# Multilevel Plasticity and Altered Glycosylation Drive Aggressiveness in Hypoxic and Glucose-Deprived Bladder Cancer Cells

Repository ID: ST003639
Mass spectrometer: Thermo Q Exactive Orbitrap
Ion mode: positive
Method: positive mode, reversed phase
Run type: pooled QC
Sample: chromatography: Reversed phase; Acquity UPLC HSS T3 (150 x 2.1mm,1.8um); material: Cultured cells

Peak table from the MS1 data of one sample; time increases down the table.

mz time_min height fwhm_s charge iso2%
124.076 15.35 4.2e4 11 - -
551.522 15.37 1.8e5 288 - -
862.622 15.37 1.6e5 11 1 -
1024.674 15.37 5.9e4 11 - -
440.425 15.37 4.7e4 15 - -
605.515 15.37 4.7e4 8 - -
586.556 15.37 4.7e4 51 - -
573.545 15.37 4.5e4 8 - -
588.483 15.37 3.6e4 11 - -
678.504 15.40 1.1e5 47 - -
527.483 15.40 5.6e4 7 - -
515.484 15.40 4.8e4 7 - -
495.476 15.40 4.1e4 7 - -
214.126 15.40 3.9e4 9 - -
598.556 15.40 3.6e4 11 - -
178.159 15.40 3.6e4 9 - -
136.017 15.42 3.3e5 13 - -
161.096 15.42 6.6e4 130 - -
159.157 15.42 4.5e4 8 - -
121.966 15.42 4.2e4 13 - -
155.107 15.42 4.0e4 5 - -
588.524 15.44 4.4e4 13 - -
500.426 15.44 4.0e4 5 - -
136.017 15.46 2.2e5 9 - -
522.503 15.46 5.3e4 15 - -
165.114 15.51 2.3e5 7 - -
161.107 15.51 2.1e5 5 - -
118.086 15.51 1.5e5 214 - -
171.006 15.53 3.4e5 10 - -
185.023 15.53 3.4e5 6 - -
132.081 15.53 2.4e5 8 - -
88.113 15.53 2.3e5 9 - -
433.855 15.53 2.3e5 5 - -
90.092 15.53 2.0e5 16 - -
125.082 15.53 1.9e5 8 - -
218.975 15.53 1.6e5 5 - -
258.065 15.53 1.1e5 19 - -
344.228 15.53 1.1e5 9 - -
502.839 15.53 1.1e5 5 - -
137.998 15.55 3.2e5 10 - -
96.972 15.55 2.5e5 17 - -
233.915 15.55 2.5e5 5 - -
434.852 15.55 2.4e5 8 - -
400.840 15.55 2.3e5 6 - -
401.874 15.55 2.1e5 6 - -
186.981 15.55 2.1e5 8 - -
373.879 15.55 2.0e5 6 - -
102.533 15.55 1.8e5 14 - -
326.921 15.55 1.8e5 20 - -
235.913 15.55 1.8e5 5 - -
162.009 15.55 1.7e5 5 - -
140.996 15.55 1.7e5 8 - -
468.828 15.55 1.7e5 5 - -
94.547 15.55 1.6e5 25 - -
229.893 15.55 1.6e5 6 - -
338.869 15.55 1.5e5 5 - -
332.852 15.55 1.4e5 5 - -
168.980 15.55 1.3e5 6 - -
300.201 15.55 1.3e5 9 - -
98.515 15.55 1.2e5 35 - -
214.015 15.55 1.2e5 5 - -
143.959 15.55 1.0e5 5 - -
173.929 15.55 8.5e4 6 - -
283.175 15.55 8.0e4 9 - -
104.031 15.57 3.0e5 11 - -
99.513 15.57 2.6e5 19 - -
326.884 15.57 2.0e5 6 - -
105.493 15.57 1.3e5 21 - -
279.911 15.57 1.3e5 5 - -
311.909 15.57 1.2e5 6 - -
285.858 15.57 1.2e5 5 - -
100.015 15.57 1.1e5 24 - -
209.946 15.57 1.1e5 8 - -
155.054 15.57 9.6e4 8 - -
483.804 15.57 9.5e4 5 - -
100.510 15.57 8.9e4 12 - -
236.907 15.57 8.5e4 6 - -
416.812 15.57 7.8e4 5 - -
114.017 15.59 3.0e5 6 - -
185.115 15.59 2.6e5 10 - -
117.960 15.59 2.3e5 25 - -
129.052 15.59 2.3e5 9 - -
158.986 15.59 2.2e5 15 - -
162.984 15.59 2.2e5 8 - -
243.922 15.59 1.9e5 11 - -
199.130 15.59 1.8e5 11 - -
102.510 15.59 1.8e5 6 - -
115.016 15.59 1.8e5 5 - -
171.985 15.59 1.6e5 8 - -
215.125 15.59 1.5e5 14 - -
327.881 15.59 1.5e5 6 - -
120.528 15.59 1.4e5 13 - -
121.040 15.59 1.4e5 8 - -
269.921 15.59 1.2e5 16 - -
164.981 15.59 1.1e5 5 - -
103.508 15.59 1.1e5 6 - -
102.062 15.59 1.1e5 8 - -
416.849 15.59 1.0e5 6 - -
126.024 15.59 1.0e5 16 - -
139.050 15.59 9.9e4 6 - -
200.996 15.59 8.6e4 8 - -
444.807 15.59 8.5e4 5 - -
171.099 15.59 8.3e4 8 - -
208.912 15.59 8.0e4 5 - -
179.986 15.59 6.7e4 7 - -
95.044 15.62 3.1e5 21 - -
94.546 15.62 2.8e5 23 - -
166.991 15.62 2.6e5 16 - -
123.955 15.62 2.5e5 8 - -
149.953 15.62 2.3e5 15 - -
327.918 15.62 2.2e5 23 - -
192.976 15.62 1.9e5 10 - -
92.523 15.62 1.8e5 13 - -
93.504 15.62 1.8e5 6 - -
130.492 15.62 1.8e5 12 - -
299.923 15.62 1.8e5 21 - -
125.954 15.62 1.7e5 6 - -
155.042 15.62 1.7e5 28 - -
132.537 15.62 1.6e5 32 - -
194.975 15.62 1.5e5 12 - -
286.855 15.62 1.5e5 9 - -
417.846 15.62 1.4e5 12 - -
151.950 15.62 1.3e5 20 - -
126.005 15.62 1.1e5 10 - -
91.025 15.62 1.0e5 5 - -
163.991 15.62 1.0e5 7 - -
90.508 15.62 9.9e4 22 - -
284.948 15.62 9.8e4 6 - -
103.032 15.62 9.4e4 10 - -
191.104 15.62 8.0e4 5 - -
71.941 15.62 7.9e4 6 - -
168.124 15.62 7.3e4 7 - -
153.949 15.62 7.2e4 10 - -
260.951 15.64 2.6e5 9 - -
103.956 15.64 2.6e5 13 - -
232.957 15.64 2.5e5 5 - -
168.967 15.64 2.4e5 7 - -
121.966 15.64 2.4e5 15 - -
249.938 15.64 2.3e5 18 - -
209.993 15.64 2.3e5 6 - -
241.068 15.64 1.9e5 19 - -
110.519 15.64 1.8e5 24 - -
217.047 15.64 1.8e5 21 - -
113.959 15.64 1.6e5 17 - -
129.139 15.64 1.5e5 5 - -
173.998 15.64 1.4e5 14 - -
197.037 15.64 1.4e5 12 - -
141.051 15.64 1.4e5 35 - -
123.965 15.64 1.3e5 12 - -
116.002 15.64 1.3e5 32 - -
105.954 15.64 1.2e5 15 - -
258.897 15.64 1.2e5 22 - -
413.266 15.64 9.5e4 14 - -
298.925 15.64 8.0e4 16 - -
104.009 15.66 3.3e5 30 - -
233.967 15.66 2.9e5 11 - -
196.017 15.66 2.8e5 20 - -
235.993 15.66 2.5e5 7 - -
207.998 15.66 2.4e5 5 - -
180.003 15.66 2.3e5 5 - -
208.981 15.66 1.6e5 6 - -
156.011 15.66 1.3e5 19 - -
150.521 15.68 3.3e5 5 - -
224.956 15.68 2.4e5 10 - -
143.057 15.68 2.0e5 20 - -
218.914 15.68 1.4e5 7 - -
245.003 15.68 1.4e5 10 - -
300.950 15.68 1.1e5 7 - -
256.940 15.68 7.9e4 6 - -
217.990 15.68 7.8e4 12 - -
218.951 15.70 2.9e5 18 - -
161.050 15.70 2.7e5 14 - -
281.953 15.70 1.6e5 14 - -
109.990 15.70 1.3e5 24 - -
272.997 15.70 1.3e5 11 - -
186.486 15.70 1.2e5 9 - -
216.954 15.70 1.2e5 9 - -
187.999 15.70 1.2e5 14 - -
331.896 15.70 1.1e5 11 - -
109.020 15.70 1.0e5 11 - -
144.037 15.72 2.9e5 20 - -
162.949 15.72 2.6e5 17 - -
195.993 15.72 2.4e5 25 - -
170.985 15.72 1.9e5 26 - -
202.102 15.72 1.7e5 27 - -
155.987 15.72 1.5e5 29 - -
279.927 15.72 1.4e5 12 - -
174.978 15.72 1.3e5 15 - -
176.032 15.72 1.3e5 31 - -
260.975 15.72 1.2e5 9 - -
74.531 15.72 9.4e4 20 - -
74.033 15.72 8.6e4 9 - -
328.915 15.74 3.5e5 22 - -
121.027 15.74 3.2e5 47 - -
154.996 15.74 1.9e5 29 - -
120.028 15.74 1.7e5 5 - -
99.012 15.74 1.6e5 25 - -
237.027 15.74 1.6e5 27 - -
183.985 15.74 1.5e5 34 - -
127.075 15.74 1.4e5 16 - -
